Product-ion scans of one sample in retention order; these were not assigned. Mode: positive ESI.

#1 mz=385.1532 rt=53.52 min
71.0851, 21
72.9760, 15
91.0500, 17
100.9700, 24
111.0990, 58
128.9691, 100
146.9460, 62
223.0021, 13
226.0320, 18
226.9530, 19
284.8330, 21
354.9090, 26
355.2610, 18
359.7380, 15

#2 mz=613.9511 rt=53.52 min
353.7560, 42
381.6990, 100
396.7411, 29
397.6741, 12
398.2770, 14
423.8231, 72
439.0370, 12
465.9441, 66
480.7290, 15
481.1500, 12
508.0320, 42
523.1330, 15
549.8190, 12
550.1560, 12

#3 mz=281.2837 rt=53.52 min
54.9340, 29
56.9510, 39
69.0110, 22
71.0300, 20
72.9911, 58
83.0610, 17
90.9800, 66
109.0650, 28
149.8800, 18
150.8411, 22
221.1111, 22
239.1521, 17
265.0601, 43
266.9230, 100

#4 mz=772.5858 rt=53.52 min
184.0220, 100
185.1520, 13
221.1490, 12
224.9890, 16
239.0851, 21
382.9490, 9
424.6710, 11
467.0840, 16
470.4480, 11
508.7420, 28
540.9000, 15
576.9230, 15
589.7750, 15
714.0081, 28

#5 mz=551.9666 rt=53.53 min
221.0510, 27
223.1390, 16
225.0150, 15
226.9610, 14
239.0090, 31
241.0460, 18
297.1291, 17
355.7860, 23
382.7780, 11
383.7750, 100
425.6570, 26
426.0150, 27
467.8531, 38
509.7260, 11

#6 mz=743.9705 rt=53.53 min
399.7640, 13
400.6721, 10
412.7750, 39
454.8101, 45
469.6790, 15
469.9880, 17
496.7120, 26
497.1190, 33
511.6130, 23
511.9980, 46
525.9180, 18
538.8640, 73
578.9250, 23
620.9030, 100

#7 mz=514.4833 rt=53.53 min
88.1040, 100
89.0020, 21
102.0420, 6
357.7700, 7
371.8920, 4
399.7860, 5

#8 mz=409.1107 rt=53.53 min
101.0520, 31
120.9231, 9
167.1051, 7
228.9120, 90
239.1220, 14
270.9470, 100
289.0680, 12
326.1320, 6
349.1241, 15
353.0831, 6
354.0190, 6
354.7650, 16
381.3391, 6
399.4281, 7

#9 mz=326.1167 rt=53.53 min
56.9260, 10
58.9941, 47
70.9611, 4
85.0420, 9
88.0700, 11
117.0191, 6
120.9921, 12
123.0791, 4
164.9991, 6
183.1300, 8
210.0901, 4
242.0851, 100
284.0161, 14
309.2810, 10

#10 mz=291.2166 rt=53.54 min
56.9400, 48
58.9570, 33
70.9660, 11
101.1331, 17
105.1010, 26
121.0420, 100
123.1210, 14
191.2140, 13
196.9930, 34
213.0341, 24
217.0130, 12
231.2220, 11
249.1611, 15
273.1410, 16

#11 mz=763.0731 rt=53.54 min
83.9681, 29
88.0311, 100
89.0761, 42
184.1211, 29
286.3200, 46
329.0420, 32
441.2761, 26
488.4060, 28
496.0000, 24
533.6540, 24
537.9390, 31
562.2250, 29
578.8320, 28
657.8110, 24

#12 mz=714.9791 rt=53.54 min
121.0920, 59
383.6980, 83
425.8510, 100
439.8280, 47
440.7121, 51
467.7630, 95
482.8220, 53
509.8050, 52
510.1340, 71
513.7970, 65
541.7401, 52
577.8701, 100
590.8960, 41
605.0521, 60

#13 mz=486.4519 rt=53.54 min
58.9690, 27
59.9780, 82
80.0660, 10
88.0830, 100
103.0820, 11
123.1670, 16
284.3190, 9
285.9971, 12
358.9861, 35
374.6720, 11
380.1310, 10
401.6830, 17
403.0050, 35
444.7490, 11

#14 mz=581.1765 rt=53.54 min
122.9220, 19
197.0930, 78
198.0150, 28
353.8800, 24
381.0250, 24
381.9740, 89
411.2661, 16
412.1190, 89
423.7000, 100
424.1230, 19
465.9860, 74
507.9550, 20
539.8260, 18
549.7880, 27

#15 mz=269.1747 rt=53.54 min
54.9341, 24
56.9891, 16
69.0100, 5
71.0530, 6
81.0930, 6
83.0610, 6
97.0311, 9
99.0370, 100
111.0760, 5
213.0450, 5

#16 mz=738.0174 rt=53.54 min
102.1340, 100
385.6660, 9
442.8860, 4
469.8210, 7
484.9370, 5
511.8831, 7
526.6031, 6
526.9510, 5
553.9191, 30
554.2410, 5
586.0340, 8
659.9040, 4

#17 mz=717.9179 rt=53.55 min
184.0070, 41
356.7710, 25
386.6660, 30
401.0100, 27
401.6510, 27
470.7120, 50
484.7750, 25
495.8890, 30
512.9290, 75
516.7350, 31
523.8800, 100
565.8381, 44
580.8511, 56
607.9160, 52

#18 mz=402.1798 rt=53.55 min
91.0120, 20
99.0061, 76
148.9971, 23
167.0121, 23
221.0280, 40
222.0130, 64
225.0401, 84
226.0430, 100
239.1080, 52
240.1080, 68
295.0570, 27
295.9831, 92
300.1010, 43
314.0510, 26

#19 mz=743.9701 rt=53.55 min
102.0991, 18
184.0430, 47
286.2040, 97
414.7191, 51
430.0240, 22
471.7831, 16
497.9881, 23
498.6570, 33
499.0010, 32
513.6740, 38
514.0480, 63
527.9041, 23
540.8231, 87
622.8990, 100

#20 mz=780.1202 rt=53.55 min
88.0591, 100
146.8311, 21
184.0891, 92
354.8741, 22
398.7780, 13
424.8280, 20
523.8190, 25
550.8920, 84
575.4730, 20
582.8840, 25
597.4360, 34
597.7620, 19
719.9810, 25
721.4800, 32

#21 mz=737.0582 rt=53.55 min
88.0550, 23
102.1400, 100
103.0170, 17
356.9340, 13
400.6710, 12
426.8580, 28
469.0080, 60
483.7460, 14
511.0520, 50
525.9540, 51
553.0261, 80
585.0310, 21
619.7740, 13
658.8880, 19

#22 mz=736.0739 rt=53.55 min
74.0320, 62
399.8321, 40
467.9370, 37
482.7330, 20
483.0810, 28
509.1810, 28
509.5420, 21
509.9440, 80
524.3290, 27
524.9230, 68
525.4210, 31
551.8981, 100
584.3840, 22
620.9670, 35

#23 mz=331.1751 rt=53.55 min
57.0710, 20
81.0630, 12
90.9891, 11
94.9360, 6
97.0670, 8
99.0650, 100
109.1140, 8
111.0701, 8
148.8330, 9
176.9370, 7
241.0490, 6
270.8980, 6
271.2381, 5
313.2280, 10

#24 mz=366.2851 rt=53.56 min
56.9020, 52
74.0950, 12
83.0940, 16
87.1050, 13
88.0980, 100
101.0050, 61
106.9831, 12
114.9411, 23
120.8770, 11
267.1161, 16
288.2890, 11
306.1331, 12
331.2800, 18
349.2020, 29

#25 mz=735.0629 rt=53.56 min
88.0950, 41
183.8780, 18
354.7260, 40
397.8030, 21
424.6510, 27
439.7140, 19
466.9290, 75
508.8930, 54
522.9750, 19
523.8741, 53
550.9460, 100
582.7900, 38
621.0690, 21
656.9700, 30

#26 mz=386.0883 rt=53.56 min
74.0860, 9
91.0201, 17
99.0141, 12
219.0160, 10
220.9990, 20
222.0780, 25
225.0350, 50
226.0600, 53
228.0840, 9
239.0920, 21
240.0850, 26
296.0500, 10
299.8960, 17
357.6720, 100

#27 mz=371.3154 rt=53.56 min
72.9520, 72
75.0410, 18
91.0140, 72
92.0340, 15
111.0760, 25
129.0600, 20
130.0190, 15
149.1340, 14
151.0640, 16
285.0731, 31
286.9441, 100
355.1610, 28
357.1220, 48
359.7970, 40

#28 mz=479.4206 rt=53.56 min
88.0751, 58
88.9680, 18
142.0310, 100
149.9200, 30
166.9670, 19
221.0200, 19
222.1881, 20
223.1091, 22
225.0580, 20
240.1411, 25
298.1341, 35
301.0910, 28
302.0630, 20
372.1211, 38

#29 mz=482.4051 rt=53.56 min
88.0811, 33
89.0640, 58
95.0400, 27
102.1170, 55
103.9520, 19
133.0160, 50
142.0120, 44
283.0901, 100
298.8600, 21
301.2821, 15
354.9261, 35
356.9060, 15
464.2650, 19
465.4690, 18

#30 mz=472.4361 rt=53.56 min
88.0831, 90
89.0480, 23
102.0941, 100
213.1891, 11
291.2700, 12
356.4190, 29
356.8640, 44
360.9420, 12
374.0410, 15
383.0670, 14
384.8541, 26
399.8250, 18
402.9440, 19
472.4360, 64

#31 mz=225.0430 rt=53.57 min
54.9320, 100
73.0110, 20
83.0431, 50

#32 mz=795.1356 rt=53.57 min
102.1411, 100
184.0230, 7
509.9240, 14
551.9860, 19
583.9091, 6

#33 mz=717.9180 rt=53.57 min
184.0110, 47
387.7251, 46
428.8240, 43
443.7720, 42
486.9691, 32
496.8540, 38
499.8340, 38
513.9221, 100
525.0030, 39
538.8460, 32
566.9090, 44
581.7661, 33
608.8160, 41
658.7861, 35

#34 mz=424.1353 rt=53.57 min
56.9630, 8
85.0471, 6
99.0191, 100
102.1330, 10
117.0080, 5
353.3200, 4
353.7071, 39
364.0230, 4
381.9610, 9

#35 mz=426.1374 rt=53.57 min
101.1240, 25
229.0150, 33
271.0710, 29
289.0581, 4
349.1300, 5
355.7440, 100
356.3111, 9
369.7710, 10
370.2630, 4
383.9490, 17

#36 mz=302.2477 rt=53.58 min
57.0090, 5
68.9800, 5
99.0780, 100
163.0280, 5
213.1230, 10

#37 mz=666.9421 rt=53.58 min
135.0440, 9
147.0240, 11
161.0210, 11
219.1821, 5
257.1700, 7
369.3630, 100
458.9181, 10
472.7410, 4
500.8660, 10
515.7391, 8
516.1030, 5
542.7321, 12
543.1021, 7
624.7810, 11

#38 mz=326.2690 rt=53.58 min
56.9110, 16
58.9441, 54
71.0130, 7
85.1060, 6
88.9201, 18
95.0530, 6
117.0210, 8
121.0831, 15
157.0280, 5
183.0031, 16
210.1010, 6
224.1381, 7
241.9991, 100
283.9550, 13

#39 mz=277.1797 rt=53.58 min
56.9390, 34
137.0340, 21
157.8401, 20
158.9611, 20
160.0081, 27
166.2180, 36
175.8810, 29
178.1350, 19
218.0161, 37
222.1400, 22
236.0260, 100
249.9200, 32
260.2960, 33
261.1890, 17

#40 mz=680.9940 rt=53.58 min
91.0011, 16
224.9091, 22
388.9280, 27
404.8241, 15
430.8841, 45
472.6581, 15
473.0260, 27
487.7751, 14
513.8701, 14
514.7380, 34
515.1410, 35
529.1120, 21
529.7311, 17
557.0161, 100

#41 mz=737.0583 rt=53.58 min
73.9781, 25
87.9821, 63
103.0731, 23
357.8520, 33
384.7640, 27
385.9120, 37
400.7780, 38
442.9230, 24
469.8290, 83
484.7430, 64
511.9390, 48
526.9740, 32
553.9601, 100
586.0840, 36

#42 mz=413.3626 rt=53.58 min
56.9491, 12
71.0071, 14
85.0520, 17
97.0450, 11
100.9321, 8
102.1040, 100
111.0120, 17
165.0031, 8
249.2950, 8
267.1610, 10
295.1931, 9
357.7270, 27
358.0780, 10
395.2361, 14

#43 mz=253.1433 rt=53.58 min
56.9731, 68
69.0640, 29
70.9620, 21
81.0280, 34
95.0711, 30
96.9800, 26
99.0390, 98
123.0150, 29
140.9920, 57
179.1490, 22
197.1260, 100
211.1351, 20
235.2380, 23
236.1280, 22

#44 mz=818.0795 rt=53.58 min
184.1370, 29
439.9531, 29
468.9510, 27
472.0161, 29
508.9920, 31
511.1341, 34
511.9230, 45
526.9111, 47
536.8380, 28
552.7880, 30
553.9001, 100
579.0100, 32
585.8480, 46
620.8840, 41

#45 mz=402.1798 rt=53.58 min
71.0770, 56
148.9521, 100
221.1070, 31
222.9180, 39
225.0010, 39
226.0380, 55
227.2330, 44
227.9530, 65
240.0941, 65
241.0920, 49
241.9590, 25
298.3091, 67
301.8121, 33
317.9480, 28

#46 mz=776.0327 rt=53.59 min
384.7050, 54
426.7411, 40
441.8470, 35
468.7401, 27
469.1210, 19
483.7701, 18
510.9460, 100
514.9490, 63
526.9750, 20
542.9011, 56
553.0080, 18
578.8850, 53
605.9490, 36
716.0751, 58

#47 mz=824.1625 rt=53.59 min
88.0900, 54
115.0000, 13
384.8391, 11
441.9820, 11
470.0750, 9
475.7330, 10
510.9440, 26
525.8360, 13
539.2820, 9
550.7950, 15
552.9640, 100
558.9440, 12
584.8920, 67
620.4690, 9

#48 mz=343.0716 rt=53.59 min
56.9740, 26
73.0450, 64
74.8730, 19
91.0090, 79
93.0661, 18
99.0250, 16
102.1130, 42
104.9730, 52
163.0300, 100
211.1080, 17
255.0211, 44
282.9790, 21
325.0280, 13
326.9640, 19

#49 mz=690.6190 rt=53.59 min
81.0591, 14
95.0571, 25
101.9680, 17
121.1000, 14
123.0721, 19
146.9700, 32
183.9670, 40
189.1291, 21
203.0871, 13
243.2100, 31
369.4010, 100
369.7320, 32
506.9231, 13
581.0260, 13

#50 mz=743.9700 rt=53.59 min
88.0501, 32
184.0190, 100
415.8160, 12
456.7201, 20
457.8701, 24
472.8011, 19
498.6840, 10
514.9171, 11
516.0090, 13
541.0381, 24
541.9130, 21
555.2830, 11
623.0060, 14
623.7671, 28

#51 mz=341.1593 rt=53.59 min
55.0171, 11
56.9130, 34
71.0650, 11
72.9860, 100
73.9890, 29
81.0820, 9
91.0220, 52
92.1050, 20
99.0730, 65
100.0130, 34
158.1310, 8
196.9100, 8
325.8740, 34
326.2620, 9

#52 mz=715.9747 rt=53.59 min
356.8061, 28
384.8271, 39
386.8920, 38
400.7661, 51
428.7890, 73
470.9290, 54
479.9560, 25
484.8860, 31
512.9150, 78
523.8310, 100
537.8301, 31
565.8311, 57
580.8430, 49
608.0690, 39

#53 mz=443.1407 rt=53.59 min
56.9790, 6
71.0380, 10
121.0790, 4
139.0851, 13
185.0660, 27
203.1131, 100
239.0540, 4

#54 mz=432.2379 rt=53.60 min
74.0381, 15
88.0280, 15
90.9841, 20
98.9820, 15
119.0701, 100
135.0070, 52
288.0961, 7
331.0820, 8
360.9951, 9
361.9220, 12
362.2830, 15
372.0230, 8
372.3360, 11
413.9891, 11

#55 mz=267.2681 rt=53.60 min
56.9480, 100
68.9841, 16
70.9920, 18
95.1170, 23
97.1070, 36
99.0100, 21
105.0970, 14
107.1121, 14
109.0360, 48
121.0701, 17
123.1090, 18
133.0961, 15
149.0851, 18
248.9990, 20

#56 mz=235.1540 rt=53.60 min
56.9021, 100
107.0761, 6
118.1100, 5
123.0580, 6
162.9480, 4
179.0121, 96
193.1310, 4
217.2541, 5
218.1990, 4

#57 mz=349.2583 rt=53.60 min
56.9560, 37
58.9831, 11
96.8961, 9
99.0320, 12
109.1170, 8
119.1610, 15
147.0791, 100
148.9431, 21
213.0611, 14
223.1551, 5
229.0480, 24
231.0681, 6
331.0760, 11
349.2540, 49

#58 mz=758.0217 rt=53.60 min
148.9881, 7
166.9071, 8
184.0511, 100
280.9720, 10
299.0481, 37
354.9361, 11
356.7850, 6
358.9660, 17
384.6780, 9
385.0760, 7
468.9270, 11
511.0331, 7
552.7560, 10
553.1390, 13

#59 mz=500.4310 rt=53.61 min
58.9150, 5
74.0520, 100
88.1010, 6
102.0620, 67
117.0180, 5
175.0470, 6
202.9930, 4
385.2030, 4
440.2880, 4
447.0750, 5

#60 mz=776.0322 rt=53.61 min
102.1360, 29
401.7331, 27
428.7361, 42
470.8710, 57
485.8740, 68
512.8080, 99
516.8690, 34
544.8571, 32
545.1720, 30
580.8210, 45
581.1810, 33
594.0110, 29
608.0421, 40
717.9771, 100

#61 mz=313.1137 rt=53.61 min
91.0201, 100
98.9850, 10
148.9751, 48

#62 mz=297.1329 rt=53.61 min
54.9030, 27
56.9950, 21
68.9330, 8
73.0451, 28
75.0221, 8
81.0770, 20
91.0320, 26
93.0540, 9
97.0220, 9
224.9930, 41
226.0790, 17
227.0201, 100
229.0070, 15
282.9590, 11

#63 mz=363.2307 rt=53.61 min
56.9361, 17
102.1131, 100
149.0280, 35
250.9931, 7

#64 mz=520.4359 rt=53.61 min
88.0650, 17
102.1251, 100
184.0331, 33
299.1910, 6
502.4020, 6

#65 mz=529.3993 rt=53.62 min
86.0320, 7
88.0340, 5
89.0570, 4
103.0420, 61
103.9800, 59
184.0511, 100
511.3080, 15
511.6711, 9

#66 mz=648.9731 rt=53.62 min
264.2621, 66
356.7240, 100
372.0390, 33
380.8300, 54
399.0480, 38
413.6870, 27
422.4211, 27
440.7050, 33
441.0520, 33
455.7350, 27
456.0760, 29
507.0280, 47
548.9550, 82
588.9890, 32

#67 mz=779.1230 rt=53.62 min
88.0340, 45
102.1270, 100
146.9330, 18
387.7841, 16
487.0240, 19
501.3200, 23
512.9811, 20
517.9570, 20
526.6570, 16
538.8410, 18
568.4921, 23
581.6760, 20
582.0090, 27
632.3090, 17

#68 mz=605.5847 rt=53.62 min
80.9590, 15
83.1160, 14
95.0451, 31
97.0120, 23
102.0920, 11
109.0761, 18
123.0830, 10
135.0760, 13
265.2501, 9
267.3160, 13
299.3160, 100
346.3190, 78
478.4791, 9
570.6251, 62

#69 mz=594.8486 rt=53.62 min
310.7050, 39
354.9510, 37
357.2661, 40
358.9810, 39
401.0690, 37
409.0300, 32
415.7591, 51
426.1930, 32
428.9310, 64
443.7570, 55
470.6710, 100
484.8780, 98
485.8900, 36
512.7990, 95

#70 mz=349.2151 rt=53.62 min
56.9520, 23
58.9930, 8
60.0070, 16
85.1081, 9
88.1140, 67
95.0880, 12
96.9481, 8
135.0971, 13
147.0800, 100
213.1101, 9
228.9810, 45
289.1901, 11
291.0121, 11
331.1190, 12

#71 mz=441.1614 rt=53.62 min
59.0250, 32
88.1230, 100
99.0420, 72
100.0440, 10
102.1220, 29
117.1150, 19
175.0011, 10
353.1241, 31
356.9690, 10
357.7640, 42
371.8050, 27
372.1270, 25
399.6760, 18
400.0680, 13

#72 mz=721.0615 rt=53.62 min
88.1050, 100
311.1070, 8
402.7061, 13
405.8870, 10
414.8860, 8
473.8251, 11
513.0950, 16
526.7950, 15
552.2921, 9
583.9421, 10
610.8821, 7
619.7750, 11
639.9821, 10
703.7921, 15

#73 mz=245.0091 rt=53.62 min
54.9851, 90
82.9961, 100
84.0400, 62
95.0810, 27
99.0230, 99
111.0371, 30
118.9270, 53
121.0120, 29
145.1490, 49
160.9750, 33
162.8000, 31
163.1061, 36
185.0690, 29
217.0970, 32

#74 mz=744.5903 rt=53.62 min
184.0260, 100
412.9600, 8
413.7731, 7
428.6800, 8
442.8381, 7
455.8190, 12
470.8291, 8
496.7850, 8
511.9871, 8
512.8870, 18
538.8171, 7
539.9310, 34
603.6630, 34
621.9890, 25

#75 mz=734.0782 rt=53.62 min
74.1020, 15
88.0290, 38
184.0561, 100
382.0940, 14
427.0700, 14
468.9191, 18
510.9250, 30
522.8760, 15
526.6780, 18
536.9040, 14
542.9120, 40
582.3840, 18
665.7651, 18
671.9250, 15

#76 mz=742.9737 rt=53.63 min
383.7951, 25
411.7061, 27
412.0100, 12
412.3740, 16
426.6520, 21
453.6971, 33
468.6501, 19
469.1320, 15
495.8530, 53
510.8680, 84
537.9551, 100
577.8311, 20
619.9440, 69
701.0630, 8

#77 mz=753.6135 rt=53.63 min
184.0661, 100
185.0410, 27
186.1131, 10
570.5331, 7

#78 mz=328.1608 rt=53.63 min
56.9320, 9
73.0380, 11
90.8801, 4
99.0370, 12
102.0230, 4
221.0491, 70
224.8320, 20
225.2551, 8
226.7500, 4
234.0190, 7
239.0880, 100
328.1560, 58

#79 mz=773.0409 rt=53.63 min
149.0260, 36
167.0051, 50
221.0671, 100
222.1101, 53
225.0160, 66
226.1740, 30
238.9630, 71
239.9080, 28
295.2131, 30
296.1770, 30
299.0790, 43
369.0990, 38
381.6500, 33
507.9420, 70

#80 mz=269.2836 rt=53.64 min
54.9670, 30
56.9420, 11
69.0830, 6
80.9710, 5
83.0570, 10
97.0751, 6
98.9940, 100
125.0181, 4
213.0690, 6

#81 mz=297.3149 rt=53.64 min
56.9470, 21
68.9980, 11
71.0760, 17
72.9320, 27
80.9891, 18
85.0480, 10
91.0971, 21
93.0390, 12
224.9850, 35
226.0440, 22
227.0701, 100
228.9930, 18
281.0150, 10
282.8120, 10

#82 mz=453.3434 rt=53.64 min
71.0410, 7
88.0191, 12
101.8930, 6
154.9681, 8
159.1530, 6
209.0950, 10
210.0980, 35
227.2090, 6
298.8940, 8
336.1091, 13
381.3371, 7
417.2260, 7
435.1950, 100
436.1560, 9

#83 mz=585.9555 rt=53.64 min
355.8290, 100
370.6640, 53
371.0710, 16
387.3831, 34
387.9171, 50
398.0780, 16
429.0000, 25
429.7961, 40
438.9700, 13
439.8231, 47
454.8010, 13
471.7000, 46
472.1271, 14
481.9070, 15

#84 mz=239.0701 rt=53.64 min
56.9500, 27
68.9611, 8
73.0011, 49
80.9790, 8
89.0030, 31
91.0020, 50
95.0640, 13
105.0150, 27
109.0720, 10
123.1040, 15
149.0041, 12
150.9680, 9
183.1090, 10
221.1600, 100

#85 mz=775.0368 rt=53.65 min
314.3520, 49
315.2300, 100
383.7071, 33
425.7210, 43
440.7890, 24
467.8090, 53
482.8330, 23
509.7040, 27
510.1020, 40
513.9370, 24
541.8870, 34
590.9150, 19
604.9750, 25
715.1490, 20

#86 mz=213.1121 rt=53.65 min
54.9371, 67
56.9811, 70
69.0160, 100
81.0050, 33
93.1010, 22
97.0980, 31
107.0190, 28
121.1111, 25
126.0970, 31
129.0170, 22
139.0290, 22
141.1320, 25
157.1090, 39
171.0601, 27

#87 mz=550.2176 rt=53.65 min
221.1230, 6
239.1000, 8
240.0510, 5
241.0890, 7
356.8110, 32
384.7580, 100
426.8010, 66
468.8700, 42
510.9360, 17

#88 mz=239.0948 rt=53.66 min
56.9371, 32
73.0460, 34
83.0230, 13
91.9900, 23
100.0781, 13
102.0620, 33
103.0380, 14
141.9640, 17
158.1021, 16
194.0750, 24
195.0681, 14
198.0551, 13
212.0730, 13
222.1600, 100

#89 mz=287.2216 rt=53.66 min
54.9560, 29
56.9430, 18
68.9820, 57
73.0120, 13
95.0010, 16
99.0620, 100
107.0060, 12
117.0061, 13
124.9890, 25
133.0230, 15
135.0430, 13
161.0211, 21
185.1310, 12
269.0540, 22

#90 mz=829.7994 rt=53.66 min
82.9280, 5
85.9550, 7
95.0200, 5
184.0690, 65
472.4871, 5
523.2000, 6
523.6270, 34
570.2670, 17
570.6160, 100
571.0970, 7
573.4500, 8
599.5460, 5
646.5330, 7
746.2220, 8

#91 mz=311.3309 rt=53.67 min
57.0380, 11
68.9501, 5
73.0300, 21
221.1240, 89
225.0591, 45
227.0851, 11
238.1900, 4
239.0290, 100

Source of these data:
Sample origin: Homo sapiens
MS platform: Orbitrap Eclipse
Run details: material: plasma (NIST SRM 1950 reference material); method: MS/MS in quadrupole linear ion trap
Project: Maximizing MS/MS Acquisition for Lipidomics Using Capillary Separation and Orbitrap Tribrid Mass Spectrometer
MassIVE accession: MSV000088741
